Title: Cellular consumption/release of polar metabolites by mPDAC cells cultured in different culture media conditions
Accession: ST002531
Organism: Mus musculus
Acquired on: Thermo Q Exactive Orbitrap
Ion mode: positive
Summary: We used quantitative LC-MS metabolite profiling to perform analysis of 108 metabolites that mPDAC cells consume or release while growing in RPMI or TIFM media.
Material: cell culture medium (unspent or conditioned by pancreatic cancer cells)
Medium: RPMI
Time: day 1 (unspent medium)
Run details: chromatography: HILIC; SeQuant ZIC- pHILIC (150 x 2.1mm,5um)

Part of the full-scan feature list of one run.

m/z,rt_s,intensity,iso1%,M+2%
523.458,699,5.5e4,-,-
163.076,699,5.2e4,-,-
287.220,699,5.0e4,-,-
311.234,699,5.0e4,-,-
216.327,699,4.8e4,-,-
337.156,700,5.6e5,-,-
457.132,700,2.3e5,-,-
597.101,700,1.3e5,-,-
257.162,700,9.3e4,-,-
274.093,700,6.4e4,-,-
159.489,700,6.4e4,-,-
227.140,700,6.1e4,-,-
469.808,700,5.1e4,-,-
159.607,700,5.1e4,-,-
245.196,700,5.0e4,-,-
92.482,700,5.0e4,-,-
257.107,700,5.0e4,-,-
186.077,700,4.9e4,-,-
97.534,700,4.9e4,-,-
275.172,700,4.7e4,-,-
301.950,700,4.5e4,-,-
256.782,700,4.4e4,-,-
98.818,700,4.2e4,-,-
232.649,700,4.1e4,-,-
144.157,700,4.0e4,-,-
134.118,702,4.6e5,-,-
519.124,702,4.5e5,26,-
440.150,702,3.4e5,-,-
415.150,702,1.7e5,-,-
187.119,702,1.1e5,-,-
70.064,702,1.1e5,-,-
202.125,702,1.1e5,-,-
70.066,702,1.0e5,-,-
662.516,702,7.7e4,-,-
212.150,702,7.2e4,-,-
424.007,702,6.3e4,-,-
180.102,702,5.9e4,-,-
753.775,702,5.1e4,-,-
94.785,702,4.8e4,-,-
360.179,702,4.2e4,-,-
